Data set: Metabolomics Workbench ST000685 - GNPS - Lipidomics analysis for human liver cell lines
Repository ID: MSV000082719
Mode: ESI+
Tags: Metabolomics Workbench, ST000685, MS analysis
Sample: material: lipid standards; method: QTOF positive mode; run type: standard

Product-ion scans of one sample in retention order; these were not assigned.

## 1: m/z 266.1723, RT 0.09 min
MZ,INTENSITY
115.0713,661
121.0249,735
149.0191,9347
150.0220,10000
164.9996,2112
181.0109,553
183.0111,695
206.0802,516
223.9665,615
249.1268,811

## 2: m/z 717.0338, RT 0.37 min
MZ,INTENSITY
163.0375,1642
186.9941,4250
244.9530,9949
268.9941,1227
334.9840,2096
344.9844,1433
345.0156,1693
398.9167,4901
422.9647,9180
481.2151,1845
481.2632,10000
498.9858,1253
581.2211,3719
717.0320,2128

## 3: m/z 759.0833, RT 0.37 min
MZ,INTENSITY
267.0602,2019
269.0002,3437
295.0271,2902
299.0088,3598
349.0631,3536
377.0293,4738
431.0660,10000
512.9819,2055
595.0690,4653
677.0722,5127
680.9460,2652
698.9194,2150
698.9620,2523
759.0767,8574

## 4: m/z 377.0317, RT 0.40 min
MZ,INTENSITY
213.0248,10000
295.0281,4431
377.0316,3411

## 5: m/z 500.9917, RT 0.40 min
MZ,INTENSITY
104.9923,1240
186.9930,5034
254.9819,3716
255.0315,742
255.0720,6196
268.9968,10000
273.0675,597
336.9852,1544
337.0751,3806
351.0008,622
418.9907,4636
419.0776,5571
433.0037,2426
500.9926,7266

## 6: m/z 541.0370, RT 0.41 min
MZ,INTENSITY
213.0246,6885
295.0275,5078
377.0312,10000
377.1115,475
459.0306,710
459.2072,873
541.0380,6089

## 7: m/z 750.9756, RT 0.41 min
MZ,INTENSITY
186.9939,2250
268.9973,9351
350.9995,651
422.9654,775
433.0033,5562
515.0063,2881
586.9712,1390
668.9755,2354
750.9744,10000

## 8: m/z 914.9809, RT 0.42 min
MZ,INTENSITY
186.9940,723
268.9960,4377
351.0016,540
433.0033,6318
515.0051,4839
586.9650,673
597.0076,3008
668.9708,1208
679.0127,844
679.2199,321
750.9746,2330
794.9650,696
832.9858,1278
914.9835,10000

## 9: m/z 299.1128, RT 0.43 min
MZ,INTENSITY
130.9393,472
135.0024,3354
138.0271,272
155.0538,259
167.0536,894
179.0527,146
186.9985,564
210.0584,218
211.0582,258
217.0802,222
227.0856,277
239.0884,583
243.0644,224
299.1127,10000

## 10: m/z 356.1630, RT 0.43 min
MZ,INTENSITY
138.0271,290
155.0522,416
167.0528,1089
169.0950,135
210.0613,214
212.1012,710
224.0999,1083
239.0838,371
253.1286,165
267.1064,516
284.1322,327
296.1320,1219
326.1391,166
356.1660,10000

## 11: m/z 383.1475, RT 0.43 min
MZ,INTENSITY
179.0527,456
239.0858,576
251.0867,629
280.1127,403
301.1402,10000
311.1169,947
323.1172,706
383.1496,8730

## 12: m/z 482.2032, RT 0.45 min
MZ,INTENSITY
212.1015,165
262.9828,736
281.1013,760
353.1196,1066
482.2069,10000

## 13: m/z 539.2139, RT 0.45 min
MZ,INTENSITY
128.9497,323
135.0003,204
220.9714,163
260.2890,141
261.1154,496
292.9641,562
302.9751,812
323.1140,354
395.1466,261
467.1760,1028
479.1822,192
496.2036,565
498.2711,293
539.2161,10000

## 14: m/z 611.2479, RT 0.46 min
MZ,INTENSITY
128.9515,145
167.0509,123
181.0184,86
225.1946,453
356.0660,90
407.1597,193
409.1594,1103
410.1597,322
467.1925,413
529.2589,220
539.2101,591
551.2144,1307
611.2497,10000

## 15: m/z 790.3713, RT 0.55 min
MZ,INTENSITY
105.0701,738
267.1223,985
387.1800,10000
404.2064,5986
790.3803,1931

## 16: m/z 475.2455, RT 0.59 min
MZ,INTENSITY
59.0620,562
88.1127,10000
89.1159,2623
363.1727,421

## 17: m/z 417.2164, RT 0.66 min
MZ,INTENSITY
91.0548,533
103.1317,517
119.0853,8169
120.0887,4895
121.0929,1089
136.0847,487
417.2178,10000

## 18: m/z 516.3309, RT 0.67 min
MZ,INTENSITY
60.0815,252
102.0920,502
102.1285,6206
119.0885,306
516.3309,10000

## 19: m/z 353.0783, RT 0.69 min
MZ,INTENSITY
74.0962,743
128.9508,327
232.9197,263
235.1273,397
270.1083,945
292.9042,443
292.9912,443
336.1613,316
353.0775,10000

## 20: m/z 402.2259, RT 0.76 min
MZ,INTENSITY
88.1128,10000
283.2632,1163
402.2276,1984

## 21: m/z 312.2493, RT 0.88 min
MZ,INTENSITY
91.0534,574
103.0746,153
144.0614,1804
149.0211,826
183.0988,203
209.9285,654
221.1263,671
267.2202,492
268.2190,739
295.1696,775
295.1938,775
312.2509,10000

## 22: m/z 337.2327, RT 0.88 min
MZ,INTENSITY
59.0605,815
127.0370,124
172.9455,145
216.9532,923
320.2253,99
337.2359,10000

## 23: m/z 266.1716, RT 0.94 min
MZ,INTENSITY
115.0739,502
149.0231,3877
150.0252,3562
165.0093,1002
183.0134,1055
266.1736,10000

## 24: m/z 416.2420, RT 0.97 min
MZ,INTENSITY
74.0977,10000
88.1129,407
119.0851,2920
120.0883,1442
283.2635,604
416.2460,5093

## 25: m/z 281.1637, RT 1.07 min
MZ,INTENSITY
149.0225,5996
150.0266,6943
151.0278,10000
207.0906,1503
281.1634,1949

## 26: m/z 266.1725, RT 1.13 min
MZ,INTENSITY
98.9745,245
101.0633,183
115.0736,264
149.0225,2769
150.0257,3347
164.9557,140
165.0036,1381
199.0230,180
206.0869,366
211.1114,370
249.1829,690
266.1707,10000

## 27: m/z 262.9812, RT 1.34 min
MZ,INTENSITY
101.0081,1259
104.9922,6108
128.9528,274
139.0391,369
143.0541,432
161.0626,1498
180.0073,388
180.9783,1296
180.9904,292
203.0713,824
203.1129,755
204.9393,517
220.9715,430
262.9807,10000

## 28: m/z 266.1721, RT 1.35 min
MZ,INTENSITY
65.0400,132
121.0276,157
122.0349,165
149.0218,2678
150.0261,3037
165.0035,367
181.0141,201
183.0131,175
206.0901,215
231.1488,124
231.1610,124
266.1723,10000

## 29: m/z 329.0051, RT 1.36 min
MZ,INTENSITY
98.9844,10000
171.0777,610
174.9916,3984
176.9872,2642
183.0754,433
187.1109,4084
213.1245,564
250.9990,992
252.9973,3477
262.9822,1060
329.0046,5488

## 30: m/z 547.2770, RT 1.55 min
MZ,INTENSITY
59.0618,1562
119.0847,836
134.0883,93
404.2362,130
460.9576,242
487.2198,178
503.0089,145
530.3743,446
547.2773,10000

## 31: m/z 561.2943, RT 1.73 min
MZ,INTENSITY
59.0620,1693
501.1147,223
526.8947,98
561.2963,10000

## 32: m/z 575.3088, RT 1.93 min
MZ,INTENSITY
59.0620,1570
104.1053,114
119.0879,122
146.9794,113
280.1655,233
327.2879,336
412.3141,113
473.2574,202
473.2826,101
514.8074,126
517.3627,317
532.3242,386
533.3422,386
575.3105,10000

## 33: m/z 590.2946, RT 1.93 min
MZ,INTENSITY
104.1065,446
473.2615,4705
532.3351,10000
590.2938,9785

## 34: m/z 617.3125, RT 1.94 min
MZ,INTENSITY
473.2642,4216
532.3360,10000
535.3404,682
617.3146,7412

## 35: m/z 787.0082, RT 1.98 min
MZ,INTENSITY
473.2627,2249
532.3364,10000
533.3382,1224
787.0096,1664

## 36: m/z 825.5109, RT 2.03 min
MZ,INTENSITY
104.1075,3562
314.3409,759
473.2630,2610
474.2666,1399
532.3351,7759
533.3381,4155
534.3461,842
722.1631,691
765.2603,770
794.9932,1963
795.4930,8369
795.9935,2417
807.2657,760
825.5018,10000

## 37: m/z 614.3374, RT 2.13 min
MZ,INTENSITY
104.1068,512
451.2186,2507
473.2626,4299
532.3370,10000
554.3181,881
614.3383,7427

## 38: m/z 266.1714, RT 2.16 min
MZ,INTENSITY
65.0407,303
121.0274,396
122.0350,398
123.0397,212
149.0232,3367
150.0266,4307
165.0067,659
192.0682,212
192.9559,245
205.0911,307
206.0863,297
231.1595,396
249.1771,242
266.1722,10000

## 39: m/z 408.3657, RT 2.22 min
MZ,INTENSITY
89.0621,1549
133.0860,2050
148.9888,953
149.0211,690
166.9969,817
177.1099,717
195.1223,10000
221.1759,720
250.1782,1831
391.2530,1064
391.2907,798
391.3419,5723
408.3665,4324

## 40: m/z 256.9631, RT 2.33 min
MZ,INTENSITY
58.0767,489
60.0829,1706
61.0899,1002
71.0956,442
89.0326,743
98.9754,2870
112.9237,464
119.0847,477
131.0828,884
164.0784,1120
173.1284,6234
196.9184,1186
214.9536,812
256.9638,10000

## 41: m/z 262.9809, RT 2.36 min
MZ,INTENSITY
82.9971,1000
101.0076,1214
104.9910,7959
119.0173,959
132.1400,757
143.0202,1576
143.0548,2966
204.9403,944
262.9807,10000

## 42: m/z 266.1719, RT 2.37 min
MZ,INTENSITY
122.0318,187
149.0234,3469
150.0264,4658
165.0016,732
206.0904,199
231.1620,281
266.1726,10000

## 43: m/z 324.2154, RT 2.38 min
MZ,INTENSITY
88.1110,526
98.9777,557
117.0962,1212
121.0990,514
149.0224,10000
205.0874,3843
223.0975,837
263.9825,1365
279.1545,3315
279.1716,1248
289.2033,714
306.2530,1633
307.2643,491
324.2157,4329

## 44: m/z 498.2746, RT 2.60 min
MZ,INTENSITY
88.1125,6514
133.0871,349
316.9187,538
334.9100,277
337.1128,417
344.9424,1370
372.9707,4163
384.9963,297
390.9800,2094
457.3272,647
480.3595,331
480.7878,1160
496.6919,674
498.2780,10000

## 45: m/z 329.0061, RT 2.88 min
MZ,INTENSITY
98.9839,10000
174.9907,4792
176.9889,2235
247.0014,413
250.9985,1991
252.9969,4043
253.0564,418
262.9796,616
329.0036,7422

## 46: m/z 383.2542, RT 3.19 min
MZ,INTENSITY
301.1395,7520
309.2086,2025
323.2213,562
327.2191,854
383.2534,10000

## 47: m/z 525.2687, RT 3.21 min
MZ,INTENSITY
213.0032,557
391.2113,1653
465.2478,10000
525.2684,2998

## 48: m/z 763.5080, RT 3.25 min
MZ,INTENSITY
309.2097,1405
327.2206,487
365.2421,281
383.2455,645
401.2570,758
419.2284,884
475.2958,233
635.4913,1212
653.4996,1456
690.4610,679
727.5392,2306
763.5132,10000

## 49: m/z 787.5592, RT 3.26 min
MZ,INTENSITY
309.2101,2334
327.2204,1082
383.2464,739
401.2533,762
443.2670,10000
635.4912,1390
653.5015,1082
695.5147,1460
727.5356,4368
787.5590,9907

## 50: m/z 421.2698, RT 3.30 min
MZ,INTENSITY
112.9996,2256
169.0251,10000
256.9633,778
257.0000,1394
309.2122,468
326.0375,410
338.9694,2510
421.2713,6255

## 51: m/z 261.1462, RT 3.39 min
MZ,INTENSITY
98.9752,10000
99.9795,1989
116.9843,567
140.0010,1965
140.9600,519
141.0056,1921
141.0374,415
158.0121,495
158.9963,1737
159.0297,1323
159.9984,774
160.0355,1548
200.9486,558
201.0611,1209

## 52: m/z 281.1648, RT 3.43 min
MZ,INTENSITY
121.0296,721
122.0309,685
123.0332,448
149.0227,7490
150.0256,8257
151.0277,10000
159.0306,416
206.0915,935
207.0908,1152
281.1611,507

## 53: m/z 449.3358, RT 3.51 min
MZ,INTENSITY
59.0622,7803
367.2794,531
449.3371,10000

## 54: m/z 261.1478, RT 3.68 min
MZ,INTENSITY
98.9749,10000
99.9790,2353
138.9645,672
140.0009,2531
141.0033,790
158.9970,3175
159.0313,2546
160.0012,1954
160.0329,2165
177.0423,1075
183.1036,771
218.1962,842
220.0974,846
244.1146,668

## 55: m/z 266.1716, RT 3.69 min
MZ,INTENSITY
149.0224,6265
150.0258,7222
165.0056,573
183.0135,435
205.0909,383
206.0886,384
249.1669,845
266.1717,10000

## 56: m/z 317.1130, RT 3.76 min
MZ,INTENSITY
98.9750,991
196.9199,422
256.9633,10000
274.9747,3364
317.1148,7598

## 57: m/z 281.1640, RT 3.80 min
MZ,INTENSITY
121.0274,408
149.0223,5981
150.0257,8267
151.0274,10000
206.0880,613
207.0903,1411
281.1648,1486

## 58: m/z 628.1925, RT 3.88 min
MZ,INTENSITY
207.0311,454
223.0623,2443
266.9989,1577
281.0500,1541
285.0074,515
297.0821,942
341.0172,1560
355.0692,9219
359.0272,430
371.1003,10000
429.0877,1440
445.1190,2739
593.1568,657
628.1946,5425

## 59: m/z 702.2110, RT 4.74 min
MZ,INTENSITY
223.0621,1327
266.9984,1028
281.0499,1614
297.0820,1132
299.0601,434
341.0165,2593
355.0690,6431
359.0266,596
371.1002,6416
429.0875,4253
445.1188,4451
519.1346,324
667.1727,1438
702.2114,10000

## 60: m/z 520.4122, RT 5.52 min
MZ,INTENSITY
129.0588,111
147.0649,248
149.0483,250
281.0521,816
282.0502,611
299.0602,184
300.0611,538
327.9643,133
341.0133,363
342.0148,227
416.0378,984
503.3030,835
504.1089,881
520.4124,10000

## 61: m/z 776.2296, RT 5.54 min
MZ,INTENSITY
223.0626,636
266.9980,506
281.0503,1617
297.0821,597
299.0611,439
341.0167,1385
355.0691,4375
371.1000,4646
429.0880,2051
445.1190,2349
503.1074,1360
519.1390,477
741.1943,1511
776.2317,10000

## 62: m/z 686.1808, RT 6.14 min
MZ,INTENSITY
207.0311,330
223.0629,1465
266.9984,657
281.0504,2275
297.0818,1260
299.0606,505
341.0181,466
355.0692,6846
371.0994,4429
373.0797,564
391.2835,297
429.0875,1192
669.1542,286
686.1810,10000

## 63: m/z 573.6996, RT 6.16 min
MZ,INTENSITY
125.1073,303
207.1839,236
369.2651,103
378.2721,267
378.7740,89
426.3241,63
435.9003,64
453.8958,98
461.2968,115
519.7664,70
539.3493,71
556.4077,162
571.8469,91
573.6989,10000

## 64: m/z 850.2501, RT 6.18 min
MZ,INTENSITY
223.0622,344
266.9975,364
281.0502,838
297.0814,436
341.0167,944
355.0689,4189
371.0997,3120
429.0875,1528
445.1184,1853
503.1056,528
519.1382,368
577.1231,275
815.2113,1483
850.2492,10000

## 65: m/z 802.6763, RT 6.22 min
MZ,INTENSITY
86.0962,678
198.0855,276
223.9724,607
445.2011,975
463.2140,1108
532.2339,1816
715.4592,3833
717.5850,322
731.6071,354
739.5704,327
802.6798,10000

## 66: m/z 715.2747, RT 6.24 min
MZ,INTENSITY
184.0699,10000
264.2741,7402
445.2008,9606
463.2137,9797

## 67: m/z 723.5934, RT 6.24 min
MZ,INTENSITY
510.5209,148
534.5132,153
540.5309,1361
664.5247,3564
723.5973,10000

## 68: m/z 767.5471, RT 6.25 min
MZ,INTENSITY
579.5356,2252
580.5366,3894
581.5411,2520
582.5441,10000
767.5516,8037

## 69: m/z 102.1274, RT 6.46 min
MZ,INTENSITY
58.0674,571
60.0466,5015
60.0828,3665
74.0973,299
102.1289,10000

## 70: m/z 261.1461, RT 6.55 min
MZ,INTENSITY
98.9760,10000
99.9788,2051
116.9845,1164
140.0007,2666
141.0045,2236
158.0095,676
159.0315,2416
160.0363,2254
177.0030,626
177.0451,626
178.0069,628
178.0486,1256
201.0603,953
218.1893,596

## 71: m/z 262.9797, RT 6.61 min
MZ,INTENSITY
82.9992,573
101.0088,1083
101.9486,332
104.9924,5430
119.0147,261
132.1379,1256
143.0212,376
143.0541,1199
161.0640,380
180.9758,685
203.0742,640
203.1144,1237
245.1506,422
262.9816,10000

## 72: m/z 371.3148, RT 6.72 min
MZ,INTENSITY
73.0466,1083
129.0546,1620
147.0643,594
250.9676,1333
259.1874,414
265.0187,568
266.9973,6582
268.9755,1104
281.0501,1205
285.0086,2057
299.0624,418
355.0697,10000
371.3144,1392

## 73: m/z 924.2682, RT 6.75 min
MZ,INTENSITY
223.0625,217
266.9980,198
281.0505,490
297.0811,188
341.0177,581
355.0692,2487
359.0269,170
371.1005,2622
429.0882,1952
445.1195,1521
503.1087,304
519.1392,329
889.2329,1295
924.2704,10000

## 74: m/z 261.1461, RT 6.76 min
MZ,INTENSITY
98.9766,10000
99.9789,3261
140.0003,1117
141.0015,1122
147.0829,1145
159.0016,3771
159.0170,794
159.0318,2184
160.0045,797
160.0336,598
220.0915,934
243.0153,1473

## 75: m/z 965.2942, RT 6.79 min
MZ,INTENSITY
59.0632,426
820.4383,552
905.4034,870
905.4479,435
929.3505,587
965.3038,10000

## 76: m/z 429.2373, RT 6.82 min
MZ,INTENSITY
88.1159,150
165.0890,308
309.0504,141
310.2807,681
327.2080,145
327.9602,97
341.1637,197
368.9782,102
378.7802,104
429.2398,10000

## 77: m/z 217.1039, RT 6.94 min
MZ,INTENSITY
54.9873,104
55.0576,230
74.9292,104
98.9752,1046
111.0460,401
115.9594,377
155.0708,262
156.9331,251
157.0168,1643
157.0869,201
158.9942,101
173.0782,593
217.1040,10000

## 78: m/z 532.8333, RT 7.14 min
MZ,INTENSITY
252.2656,1727
264.2679,10000
282.2798,481

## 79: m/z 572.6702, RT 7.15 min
MZ,INTENSITY
264.2705,1329
265.2680,7879
266.2732,3778
267.2823,2672
282.2768,2746
284.2887,3445
383.2494,800
383.3166,10000
536.4952,1893
554.5054,8020

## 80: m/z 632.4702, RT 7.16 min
MZ,INTENSITY
574.5156,10000
575.5179,1512
632.4739,5610

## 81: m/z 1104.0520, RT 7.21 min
MZ,INTENSITY
264.2683,962
516.5125,634
534.5236,10000
552.5334,5430
1104.0626,3655

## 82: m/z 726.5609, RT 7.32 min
MZ,INTENSITY
148.0343,279
413.2625,263
579.5336,4087
580.5364,213
585.5395,391
602.5194,273
683.5185,940
726.5596,10000

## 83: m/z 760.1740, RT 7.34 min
MZ,INTENSITY
184.0717,1037
445.2024,1088
463.2111,551
492.3434,3992
579.5340,10000
601.5250,970
603.9002,1134
625.4199,853
628.2676,1730
671.3054,1698
715.4586,1006
717.4655,1278
739.0306,2067
758.5085,972

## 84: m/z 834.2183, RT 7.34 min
MZ,INTENSITY
223.0644,530
266.9989,383
281.0506,674
297.0831,320
299.0616,412
341.0164,840
355.0687,3350
371.1002,3665
429.0871,1803
445.1190,1816
519.1334,249
731.4492,232
774.4749,478
834.2183,10000

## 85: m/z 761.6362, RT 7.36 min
MZ,INTENSITY
184.0727,10000
492.3456,1112
493.3496,1037
579.5327,2804
580.5357,2591
581.5363,1246
604.8994,540
628.2634,532
629.2712,522
672.3110,440
673.3208,460
718.4652,579
740.0309,598
761.6415,564

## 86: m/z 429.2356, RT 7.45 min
MZ,INTENSITY
310.2847,383
327.0801,506
327.2256,253
429.2406,10000

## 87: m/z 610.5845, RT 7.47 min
MZ,INTENSITY
59.0624,940
88.1128,123
221.0812,195
283.2631,1536
311.2944,674
355.0727,185
575.5135,236
592.5901,1010
592.9326,160
610.5812,10000

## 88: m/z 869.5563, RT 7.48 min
MZ,INTENSITY
601.5154,599
725.5071,1194
784.5812,7207
869.5580,10000

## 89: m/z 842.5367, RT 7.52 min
MZ,INTENSITY
601.5148,555
725.5089,1181
784.5820,5264
842.5413,10000

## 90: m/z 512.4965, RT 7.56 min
MZ,INTENSITY
256.2646,1401
283.2641,1204
351.1214,61
495.2307,97
495.3932,89
512.5040,10000

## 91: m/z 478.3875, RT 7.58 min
MZ,INTENSITY
88.1125,10000
478.3936,6177
